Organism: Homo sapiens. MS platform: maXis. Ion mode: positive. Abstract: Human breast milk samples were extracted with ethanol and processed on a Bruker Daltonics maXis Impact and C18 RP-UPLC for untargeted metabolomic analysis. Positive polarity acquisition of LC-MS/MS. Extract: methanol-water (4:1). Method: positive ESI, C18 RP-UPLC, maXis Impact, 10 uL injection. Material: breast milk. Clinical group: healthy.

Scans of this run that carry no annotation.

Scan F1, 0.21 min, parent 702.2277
362.0959 : 100
138.0554 : 12
204.0872 : 11
365.1033 : 8
186.0763 : 7
353.0939 : 6
366.1380 : 6
702.2211 : 6
629.1964 : 5
281.0687 : 5

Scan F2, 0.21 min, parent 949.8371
439.1447 : 100
435.1257 : 65
609.7012 : 34
362.0962 : 33
610.2017 : 33
305.0700 : 28
512.1954 : 26
366.1377 : 18
610.7047 : 15
204.0880 : 14

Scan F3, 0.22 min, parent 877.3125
362.0970 : 100
363.0982 : 9
353.0925 : 7
533.1552 : 7
877.3004 : 4

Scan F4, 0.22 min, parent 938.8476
354.1084 : 100
427.1340 : 32
345.1001 : 16
254.0203 : 14
355.1120 : 11
381.0795 : 11
428.1333 : 8
598.1888 : 8
264.0733 : 5
599.1912 : 5

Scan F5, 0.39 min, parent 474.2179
132.1013 : 100
86.0960 : 47
133.1017 : 12
145.0493 : 7
163.0592 : 6

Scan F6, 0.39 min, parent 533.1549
362.0973 : 100
353.0900 : 42
272.0644 : 36
191.0385 : 34
281.0708 : 24
263.0600 : 22
200.0441 : 21
182.0341 : 14
321.0502 : 13
344.0860 : 9

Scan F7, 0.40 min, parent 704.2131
365.1052 : 100
362.0962 : 34
163.0602 : 14
366.1082 : 7
325.1133 : 6
145.0498 : 6
353.0908 : 5

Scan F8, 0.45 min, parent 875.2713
362.0969 : 100
533.1542 : 13
363.0994 : 7
533.6535 : 6
353.0940 : 4

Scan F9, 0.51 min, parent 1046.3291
362.0959 : 100
533.1539 : 47
533.6555 : 20
365.1066 : 14
363.0974 : 13
534.1583 : 8
325.1080 : 6
163.0590 : 6

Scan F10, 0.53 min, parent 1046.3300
362.0963 : 100
533.1540 : 51
365.1049 : 22
533.6550 : 22
363.0971 : 12
163.0605 : 8
343.1227 : 7
534.1525 : 6
325.1149 : 4

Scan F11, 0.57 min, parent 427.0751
279.0399 : 100
261.0256 : 56
321.0477 : 21
237.0290 : 17
170.9972 : 11
219.0234 : 11
203.0220 : 10
201.0079 : 10
189.0087 : 9
185.0232 : 9

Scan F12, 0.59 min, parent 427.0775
279.0391 : 100
261.0264 : 82
237.0265 : 40
189.0078 : 30
201.0030 : 17
219.0179 : 16
170.9960 : 14
231.0138 : 14
195.0183 : 12
98.9736 : 10

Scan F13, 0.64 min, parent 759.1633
483.1003 : 100
279.0390 : 70
321.0525 : 47
261.0293 : 43
417.0461 : 36
365.1037 : 33
603.1365 : 31
419.0443 : 29
435.0592 : 26
437.0531 : 18

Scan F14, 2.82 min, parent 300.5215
197.1032 : 100
214.1293 : 75
285.2018 : 18
169.1310 : 16
155.0809 : 14
198.1041 : 13
130.0888 : 8
286.2068 : 7
156.0833 : 7
147.1096 : 6

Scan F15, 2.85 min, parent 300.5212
197.1040 : 100
214.1283 : 53
285.2029 : 16
169.1355 : 15
155.0837 : 13
138.0646 : 12
147.1139 : 12
198.1103 : 12
215.1328 : 8
130.0859 : 8

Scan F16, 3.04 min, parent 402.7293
136.0752 : 100
129.1031 : 43
130.0850 : 22
147.1110 : 20
128.1048 : 18
260.1992 : 17
126.0520 : 16
112.0846 : 15
192.1039 : 15
84.0841 : 14

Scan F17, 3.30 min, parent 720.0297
183.1488 : 100
211.1456 : 68
576.2573 : 61
175.1180 : 49
217.0826 : 47
115.0862 : 46
588.0091 : 45
112.0874 : 44
157.1045 : 40
226.1526 : 37

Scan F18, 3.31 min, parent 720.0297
183.1489 : 100
575.9271 : 37
129.1021 : 33
693.7950 : 29
254.1633 : 29
692.3864 : 25
211.1415 : 22
175.1225 : 21
588.0227 : 18
382.2597 : 18

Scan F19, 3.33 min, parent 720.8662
576.2608 : 100
183.1497 : 97
211.1427 : 71
175.1157 : 52
586.3140 : 50
102.0577 : 46
692.3846 : 45
515.0380 : 40
477.2306 : 39
588.3527 : 35

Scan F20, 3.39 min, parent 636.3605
420.2312 : 100
448.2329 : 51
208.1091 : 49
588.3541 : 44
363.2110 : 43
392.2279 : 40
183.1491 : 40
415.2535 : 34
420.7244 : 33
205.1198 : 30

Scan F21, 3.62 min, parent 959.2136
286.1765 : 100
287.1810 : 22
211.1434 : 16
183.1479 : 14
863.3998 : 6
189.1212 : 6
385.2442 : 5
888.1711 : 5
189.0855 : 5
212.1460 : 5

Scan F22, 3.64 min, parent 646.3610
227.1017 : 100
199.1446 : 86
169.1343 : 74
171.1481 : 71
226.1183 : 44
248.1595 : 42
197.1297 : 34
129.1013 : 33
217.1375 : 28
261.0918 : 27

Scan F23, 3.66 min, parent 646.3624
227.1027 : 100
171.1492 : 97
199.1441 : 79
226.1192 : 62
199.1065 : 54
169.1312 : 42
129.1012 : 42
211.1442 : 35
197.1287 : 34
248.1568 : 31

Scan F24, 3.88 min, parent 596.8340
226.1178 : 100
244.1650 : 53
217.1363 : 33
198.1229 : 32
582.3595 : 26
197.0990 : 25
339.2051 : 25
285.2004 : 25
245.1313 : 23
341.1429 : 21

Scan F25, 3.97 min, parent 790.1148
790.1178 : 100
507.2238 : 78
244.1685 : 70
226.1196 : 57
582.3665 : 56
753.4447 : 52
640.3699 : 40
268.1267 : 39
129.1032 : 29
641.3704 : 29

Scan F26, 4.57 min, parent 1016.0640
169.1328 : 100
325.1858 : 97
396.2220 : 89
197.1282 : 82
622.3889 : 43
572.3300 : 42
862.4722 : 42
729.4015 : 33
205.1206 : 33
509.3081 : 33

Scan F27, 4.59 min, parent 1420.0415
183.1487 : 100
310.2120 : 83
213.1591 : 62
1415.0507 : 60
211.1439 : 59
423.2929 : 52
1420.0430 : 51
552.3099 : 39
1415.3041 : 34
453.2473 : 31

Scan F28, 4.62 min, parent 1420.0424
213.1609 : 100
310.2137 : 98
183.1481 : 95
1420.0614 : 85
1415.0574 : 75
311.2193 : 69
185.1634 : 66
211.1443 : 64
423.2992 : 62
552.3161 : 56

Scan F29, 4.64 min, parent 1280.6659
410.2389 : 100
1136.1101 : 95
1136.6102 : 82
1135.6068 : 81
211.1432 : 79
183.1488 : 73
226.1203 : 68
578.3008 : 61
268.1655 : 60
473.2370 : 58

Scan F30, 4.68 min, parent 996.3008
226.1192 : 100
211.1429 : 77
245.1298 : 46
410.2374 : 44
136.0744 : 39
340.1656 : 38
217.1356 : 38
282.1802 : 37
473.2413 : 36
183.1488 : 32

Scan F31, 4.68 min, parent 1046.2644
226.1187 : 100
453.2460 : 57
211.1422 : 53
183.1500 : 49
268.1660 : 48
169.0984 : 38
245.1299 : 35
410.2381 : 35
889.5473 : 32
473.2341 : 31

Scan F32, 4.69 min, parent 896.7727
226.1178 : 100
227.1012 : 58
211.1447 : 56
183.1499 : 39
367.2317 : 39
410.2408 : 38
120.0803 : 34
136.0753 : 30
198.1246 : 28
169.1327 : 27

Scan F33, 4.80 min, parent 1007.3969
226.1187 : 100
211.1447 : 41
677.4028 : 32
268.1665 : 31
453.2478 : 31
410.2426 : 31
245.1293 : 30
566.3226 : 29
473.2389 : 28
183.1462 : 28

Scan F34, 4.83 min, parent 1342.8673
566.3274 : 100
226.1186 : 98
584.3066 : 88
410.2388 : 85
268.1666 : 85
169.0982 : 81
367.2323 : 72
1167.6014 : 71
318.1445 : 67
340.1617 : 64

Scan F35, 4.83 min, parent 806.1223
226.1178 : 100
268.1637 : 82
183.1494 : 68
211.1442 : 64
136.0744 : 63
217.1340 : 58
244.1673 : 53
340.1845 : 48
120.0815 : 47
227.1058 : 47

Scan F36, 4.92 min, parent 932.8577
226.1192 : 100
183.1484 : 48
211.1436 : 46
473.2378 : 31
367.2345 : 25
245.1307 : 24
453.2453 : 24
268.1680 : 23
244.1614 : 23
584.8071 : 22

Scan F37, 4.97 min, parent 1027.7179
226.1182 : 100
687.3784 : 56
183.1479 : 37
436.2558 : 36
687.8849 : 34
211.1441 : 34
323.1699 : 23
640.3723 : 21
688.3900 : 20
470.2388 : 20

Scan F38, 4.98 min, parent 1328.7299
226.1180 : 100
341.1803 : 42
323.1721 : 34
183.1494 : 33
228.1319 : 24
436.2473 : 24
905.4883 : 21
211.1449 : 19
624.3653 : 18
309.1465 : 18

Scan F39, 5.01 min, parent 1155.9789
226.1189 : 100
211.1461 : 37
183.1541 : 36
436.2516 : 34
198.1220 : 34
598.2988 : 31
366.1397 : 22
1059.6102 : 21
323.1638 : 19
1144.6586 : 19

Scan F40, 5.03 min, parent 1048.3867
226.1173 : 100
183.1494 : 63
624.3674 : 48
211.1438 : 48
354.1784 : 41
436.2533 : 39
198.1207 : 34
323.1709 : 30
511.2842 : 28
327.1650 : 28

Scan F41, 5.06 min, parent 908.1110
226.1181 : 100
211.1427 : 48
183.1477 : 37
198.1216 : 23
410.2370 : 22
436.2530 : 18
323.1704 : 18
324.2268 : 17
340.1587 : 17
245.1310 : 17

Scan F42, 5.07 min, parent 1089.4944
226.1176 : 100
211.1425 : 40
183.1484 : 29
436.2535 : 24
198.1232 : 22
268.1640 : 19
323.1698 : 16
453.2439 : 16
624.3713 : 14
226.1475 : 14

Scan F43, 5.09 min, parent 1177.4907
226.1182 : 100
341.1814 : 68
436.2554 : 31
183.1491 : 28
211.1438 : 25
323.1696 : 23
342.1828 : 21
227.1207 : 18
624.3669 : 17
198.1245 : 17

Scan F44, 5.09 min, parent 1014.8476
226.1178 : 100
211.1427 : 57
183.1486 : 55
436.2514 : 37
110.0701 : 25
354.1752 : 24
640.3854 : 22
640.8776 : 21
323.1723 : 20
511.2829 : 20

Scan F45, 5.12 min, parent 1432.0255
226.1193 : 100
436.2530 : 70
640.3806 : 41
211.1458 : 31
183.1474 : 24
354.1886 : 22
511.2894 : 21
327.1621 : 21
323.1734 : 20
129.1009 : 19

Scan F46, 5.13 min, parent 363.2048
237.1006 : 100
219.0898 : 19
201.0802 : 13
255.1107 : 12
238.1039 : 9
183.0691 : 8

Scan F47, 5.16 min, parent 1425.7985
226.1185 : 100
436.2552 : 80
183.1499 : 29
211.1442 : 25
323.1708 : 22
511.2954 : 22
327.1627 : 21
624.3726 : 21
640.3823 : 18
1190.4154 : 17

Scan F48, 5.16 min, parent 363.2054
237.1005 : 100
219.0900 : 19
255.1129 : 14
183.0686 : 8
201.0805 : 5
238.0982 : 5

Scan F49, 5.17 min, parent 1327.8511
226.1185 : 100
436.2539 : 67
268.1299 : 58
286.1405 : 51
381.2129 : 44
399.2216 : 44
624.3693 : 44
511.2845 : 39
183.1474 : 37
323.1712 : 36

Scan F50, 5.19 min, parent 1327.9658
226.1187 : 100
381.2144 : 77
268.1293 : 70
436.2553 : 63
399.2243 : 61
286.1380 : 60
323.1714 : 45
624.3644 : 36
1059.6166 : 35
183.1489 : 29

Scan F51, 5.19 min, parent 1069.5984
226.1199 : 100
211.1437 : 62
183.1482 : 61
640.3802 : 47
436.2525 : 42
624.3679 : 32
323.1714 : 31
226.1542 : 24
110.0718 : 22
388.1624 : 20

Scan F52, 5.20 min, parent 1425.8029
226.1184 : 100
436.2554 : 60
511.2906 : 41
624.3715 : 37
211.1444 : 37
323.1691 : 36
640.3755 : 36
437.2549 : 25
1190.4077 : 21
327.1662 : 21

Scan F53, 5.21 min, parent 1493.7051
226.1186 : 100
436.2557 : 96
268.1298 : 78
286.1387 : 68
381.2139 : 67
323.1707 : 57
399.2215 : 52
624.3685 : 50
511.2912 : 49
211.1437 : 26

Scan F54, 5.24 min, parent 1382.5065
1363.7239 : 100
1364.7258 : 96
410.2379 : 68
736.3622 : 64
566.3275 : 57
367.2323 : 56
578.2969 : 54
584.3054 : 46
226.1185 : 45
268.1665 : 42

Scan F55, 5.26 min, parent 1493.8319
226.1180 : 100
436.2517 : 78
399.2212 : 50
624.3668 : 50
268.1252 : 47
211.1421 : 39
381.2134 : 34
511.2859 : 32
382.2156 : 29
183.1476 : 26

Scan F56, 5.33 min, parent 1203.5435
226.1201 : 100
211.1428 : 40
268.1641 : 36
183.1472 : 35
323.1693 : 25
436.2575 : 25
511.2896 : 22
578.2982 : 22
448.2383 : 21
473.2375 : 20

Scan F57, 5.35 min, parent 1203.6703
226.1187 : 100
183.1494 : 57
436.2583 : 38
624.3682 : 37
211.1440 : 34
245.1287 : 33
410.2332 : 32
572.8330 : 30
198.1218 : 28
327.1655 : 23

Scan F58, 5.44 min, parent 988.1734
226.1202 : 100
183.1486 : 62
211.1461 : 48
640.3744 : 34
323.1712 : 28
327.1651 : 26
697.3706 : 25
753.4362 : 25
198.1257 : 24
436.2514 : 24

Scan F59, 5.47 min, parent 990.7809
226.1175 : 100
183.1477 : 65
211.1428 : 56
327.1682 : 31
640.8849 : 27
507.2223 : 27
598.3080 : 24
640.3685 : 23
624.3680 : 22
115.0885 : 22

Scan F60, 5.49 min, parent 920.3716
226.1182 : 100
183.1490 : 67
211.1441 : 59
354.1809 : 32
323.1738 : 31
110.0703 : 25
436.2467 : 22
604.3409 : 21
753.4402 : 21
129.1017 : 20

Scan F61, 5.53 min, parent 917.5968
226.1183 : 100
183.1485 : 48
211.1433 : 41
198.1237 : 37
323.1729 : 36
624.3712 : 27
640.3767 : 26
197.1295 : 22
115.0872 : 22
354.1790 : 21

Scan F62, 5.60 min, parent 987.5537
226.1182 : 100
183.1500 : 70
436.2575 : 43
211.1445 : 35
226.1562 : 30
640.3692 : 29
198.1236 : 29
197.1276 : 27
327.1706 : 27
227.1236 : 24

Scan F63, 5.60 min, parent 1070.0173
226.1186 : 100
211.1430 : 38
183.1498 : 32
327.1662 : 25
436.2567 : 24
640.3804 : 22
354.1790 : 20
697.3672 : 17
624.3691 : 16
640.8840 : 16

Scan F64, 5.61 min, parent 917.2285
226.1188 : 100
183.1487 : 70
211.1425 : 53
552.3149 : 36
436.2557 : 35
198.1242 : 28
753.4413 : 26
881.5463 : 26
197.1277 : 25
624.3698 : 25

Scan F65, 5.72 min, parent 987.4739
226.1183 : 100
183.1501 : 67
640.3740 : 32
323.1701 : 31
325.1876 : 27
211.1415 : 25
640.8881 : 25
624.3749 : 24
354.1829 : 24
511.2806 : 21

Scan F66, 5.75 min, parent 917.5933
226.1187 : 100
183.1501 : 49
115.0858 : 39
211.1426 : 32
327.1591 : 30
217.1337 : 29
584.3328 : 28
596.3715 : 27
624.3748 : 26
110.0719 : 25

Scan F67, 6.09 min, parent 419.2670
265.1324 : 100
247.1217 : 58
229.1104 : 21
211.1011 : 14
283.1434 : 10
266.1364 : 10
248.1251 : 6

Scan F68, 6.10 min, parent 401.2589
265.1317 : 100
247.1221 : 70
229.1100 : 20
211.0995 : 14
283.1430 : 11
266.1378 : 9
248.1252 : 7
249.1531 : 7

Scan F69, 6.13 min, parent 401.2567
265.1332 : 100
247.1227 : 73
229.1095 : 18
266.1372 : 15
211.0986 : 13
283.1445 : 10
248.1259 : 9
249.1557 : 8
309.1737 : 5

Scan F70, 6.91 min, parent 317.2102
275.1526 : 100
293.1630 : 52
239.1327 : 33
257.1425 : 22
116.9830 : 9
149.0580 : 9
162.9931 : 5
276.1558 : 5
294.1664 : 5
278.1403 : 5

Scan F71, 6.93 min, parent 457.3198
275.1529 : 100
293.1639 : 50
257.1433 : 28
239.1321 : 14
276.1566 : 11
311.1744 : 6
294.1666 : 6
277.1866 : 5

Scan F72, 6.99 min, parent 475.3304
275.1528 : 100
293.1640 : 40
257.1424 : 15
276.1548 : 14
311.1780 : 8
239.1311 : 5

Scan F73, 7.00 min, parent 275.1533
275.1524 : 100
257.1447 : 31
239.1326 : 18
240.1318 : 5
223.1554 : 4
157.0172 : 4
149.0328 : 3
241.1273 : 3
137.0284 : 3
233.1037 : 3

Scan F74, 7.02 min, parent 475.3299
275.1521 : 100
293.1624 : 43
257.1438 : 25
239.1313 : 14
276.1571 : 12
341.2100 : 5
457.3220 : 5
294.1622 : 5
311.1642 : 4
353.1989 : 4

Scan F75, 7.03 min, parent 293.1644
275.1520 : 100
293.1649 : 41
257.1431 : 30
276.1574 : 19
239.1275 : 17
240.1367 : 8
105.0743 : 4

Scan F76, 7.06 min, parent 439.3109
275.1518 : 100
293.1662 : 30
276.1549 : 19
257.1405 : 14
294.1770 : 11
277.1570 : 6
233.0710 : 4

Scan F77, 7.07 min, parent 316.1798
275.1536 : 100
293.1627 : 54
257.1403 : 29
239.1307 : 20
294.1689 : 15
309.1331 : 10
311.1757 : 9
276.1533 : 9
95.0858 : 8
105.0340 : 7

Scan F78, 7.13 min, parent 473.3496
223.0491 : 100
303.1837 : 66
217.1281 : 55
377.2214 : 39
112.0293 : 37
149.0121 : 34
167.0220 : 29
131.0020 : 28
285.1696 : 27
359.2118 : 24

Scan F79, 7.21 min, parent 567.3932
303.1844 : 100
301.1699 : 34
567.3928 : 22
283.1585 : 16
304.1866 : 14
321.1943 : 13
285.1762 : 13
267.1643 : 12
341.2051 : 10
302.1734 : 7

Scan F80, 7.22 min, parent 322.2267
303.1836 : 100
167.0215 : 44
223.0469 : 37
131.0013 : 36
149.0132 : 30
267.1628 : 28
304.1908 : 24
285.1706 : 23
301.1641 : 12
98.9756 : 10

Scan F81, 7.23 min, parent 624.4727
325.2349 : 100
622.0292 : 83
322.2269 : 15
540.0043 : 14
217.1277 : 12
326.2379 : 7
322.7273 : 7
223.0498 : 6
323.2536 : 5
303.1823 : 5

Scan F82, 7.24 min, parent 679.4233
303.1844 : 100
375.2489 : 40
359.2117 : 34
341.1998 : 23
285.1731 : 17
376.2520 : 15
304.1851 : 15
569.4074 : 15
321.1943 : 10
551.4026 : 10

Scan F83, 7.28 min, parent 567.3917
303.1846 : 100
301.1682 : 62
283.1578 : 40
285.1735 : 28
321.1964 : 19
267.1608 : 17
359.2169 : 16
304.1866 : 15
567.3973 : 11
286.1820 : 9

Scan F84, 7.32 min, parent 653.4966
325.2346 : 100
351.2504 : 74
326.2406 : 22
352.2515 : 21

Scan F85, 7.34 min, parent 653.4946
325.2350 : 100
351.2502 : 66
326.2372 : 34
352.2568 : 14
315.1629 : 7
348.2370 : 6
349.2343 : 5
333.1624 : 5
330.2056 : 5
323.2569 : 4

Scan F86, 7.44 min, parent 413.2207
329.2021 : 100
311.1917 : 52
293.1826 : 33
327.1834 : 10
309.1700 : 10
151.0110 : 10
311.2723 : 9
268.8811 : 8
312.1980 : 8
95.0865 : 8

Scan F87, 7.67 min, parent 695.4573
341.1789 : 100
377.2627 : 21
343.1804 : 11
360.2063 : 11
335.1903 : 10
361.2095 : 9
337.2106 : 9
359.1898 : 7
342.1791 : 7
201.0728 : 5

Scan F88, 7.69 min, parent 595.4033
335.1900 : 100
317.1792 : 81
336.1964 : 15
318.1829 : 15

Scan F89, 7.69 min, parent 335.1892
335.1921 : 100
317.1795 : 53
189.0062 : 24
318.1833 : 17
185.0164 : 14
177.0198 : 13
333.1518 : 11
147.0007 : 11
142.9990 : 10
149.0095 : 9

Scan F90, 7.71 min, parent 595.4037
335.1899 : 100
317.1798 : 65
336.1946 : 15
318.1823 : 13
353.2009 : 4

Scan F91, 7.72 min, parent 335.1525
317.1792 : 100
189.0078 : 28
140.9812 : 28
333.1458 : 22
318.1790 : 20
333.1701 : 19
174.9993 : 19
149.0106 : 18
167.0000 : 18
189.0360 : 15

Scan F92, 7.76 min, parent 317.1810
317.1813 : 100
165.0063 : 24
105.0386 : 17
149.0610 : 16
299.1603 : 16
81.0718 : 14
227.1331 : 12
249.1134 : 11
257.1469 : 11
290.1866 : 11

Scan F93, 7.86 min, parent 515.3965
223.0489 : 100
231.1431 : 57
331.2144 : 44
350.2587 : 37
112.0286 : 35
387.2389 : 33
167.0232 : 30
295.1942 : 17
224.0535 : 15
405.2501 : 14

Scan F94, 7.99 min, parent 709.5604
353.2675 : 100
379.2818 : 89
380.2841 : 23
354.2713 : 15

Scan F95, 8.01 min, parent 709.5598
353.2666 : 100
379.2832 : 91
380.2831 : 25
354.2715 : 19

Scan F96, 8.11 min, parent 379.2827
379.2856 : 100
337.2050 : 25
189.0042 : 23
336.1732 : 22
191.0024 : 18
131.0018 : 15
175.0304 : 13
229.0403 : 12
116.9831 : 11
215.0220 : 11

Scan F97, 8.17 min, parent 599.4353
337.2048 : 100
319.1955 : 27
355.2148 : 17
338.2110 : 16
320.1987 : 6

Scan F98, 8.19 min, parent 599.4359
337.2043 : 100
338.2095 : 23
319.1957 : 19
355.2152 : 19
320.1969 : 5
321.2246 : 5

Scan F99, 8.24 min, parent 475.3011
307.1091 : 100
251.0479 : 86
363.1711 : 59
308.1162 : 11
252.0549 : 10
364.1716 : 9
147.1158 : 7
185.0441 : 7
260.1667 : 6
240.0647 : 6

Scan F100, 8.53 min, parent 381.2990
185.0115 : 100
189.0070 : 90
174.9895 : 57
170.9951 : 57
199.0296 : 52
203.0205 : 52
161.0111 : 47
181.0525 : 40
191.0032 : 38
153.0191 : 27

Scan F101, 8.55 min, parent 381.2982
189.0060 : 100
185.0117 : 60
174.9904 : 50
199.0284 : 38
131.0001 : 37
203.0224 : 34
170.9955 : 31
191.0008 : 29
167.0356 : 28
142.9996 : 24

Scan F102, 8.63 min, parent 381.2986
189.0070 : 100
174.9912 : 99
185.0120 : 77
203.0215 : 64
181.0520 : 48
157.0154 : 44
191.0014 : 42
130.9993 : 31
170.9954 : 31
171.0320 : 27

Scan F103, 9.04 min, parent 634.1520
634.1486 : 100
365.1076 : 19
357.0703 : 17
264.2781 : 16
305.0150 : 15
301.0652 : 13
377.0761 : 11
225.0776 : 11
358.0726 : 11
287.0006 : 9

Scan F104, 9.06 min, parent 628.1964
355.0725 : 100
299.0620 : 60
223.0649 : 54
225.0426 : 38
359.0288 : 34
285.0080 : 31
356.0713 : 29
371.0991 : 27
224.0627 : 26
300.0633 : 25

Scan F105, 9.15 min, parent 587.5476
587.5541 : 100
558.0172 : 10
271.1358 : 7
400.7465 : 7
124.0515 : 7
182.2074 : 7
360.9315 : 7
205.0296 : 6
205.9850 : 6
369.2123 : 6

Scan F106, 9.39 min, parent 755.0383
621.4181 : 100
738.4878 : 78
389.2513 : 77
447.2887 : 77
737.5048 : 73
115.0779 : 68
184.0766 : 65
505.3275 : 55
117.0985 : 52
563.3737 : 51

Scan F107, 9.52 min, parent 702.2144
355.0718 : 100
299.0631 : 65
359.0294 : 55
184.0730 : 54
429.0921 : 31
223.0648 : 25
371.1015 : 25
285.0120 : 24
225.0446 : 21
341.0201 : 19

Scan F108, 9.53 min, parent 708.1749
708.1717 : 100
357.0718 : 97
184.0742 : 94
299.0590 : 52
361.0318 : 35
360.0375 : 31
185.0790 : 30
300.0612 : 30
362.0267 : 26
285.0073 : 26

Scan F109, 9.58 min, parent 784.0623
184.0750 : 100
505.3404 : 14
175.1337 : 10
680.4606 : 8
117.0888 : 7
621.4354 : 7
447.2949 : 7
159.1387 : 7
389.2546 : 6
504.3148 : 6

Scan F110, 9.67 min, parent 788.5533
184.0723 : 100
603.5338 : 36
787.0356 : 29
786.5399 : 28
604.5388 : 18
785.5323 : 9
605.5440 : 8
341.3126 : 6
147.1175 : 5
350.2666 : 4

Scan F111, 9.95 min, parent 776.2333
355.0714 : 100
299.0638 : 68
356.0720 : 42
285.0131 : 35
371.1018 : 34
359.0301 : 34
223.0648 : 33
429.0919 : 21
360.0297 : 19
225.0428 : 15

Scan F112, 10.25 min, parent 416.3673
151.0750 : 100
416.3673 : 41
191.1073 : 33
177.0911 : 14
150.0696 : 13
152.0827 : 10
173.0984 : 9
192.1088 : 7
121.0699 : 6
176.9851 : 6

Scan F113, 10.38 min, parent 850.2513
355.0721 : 100
299.0645 : 46
223.0645 : 32
359.0286 : 31
371.0992 : 24
373.0863 : 21
356.0712 : 18
357.0703 : 18
429.0917 : 15
303.0256 : 13

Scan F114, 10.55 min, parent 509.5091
282.2804 : 100
254.2490 : 68
318.7951 : 32
408.8011 : 20
299.3038 : 19
381.7960 : 17
426.7961 : 16
363.7973 : 15
271.2745 : 14
281.3000 : 13
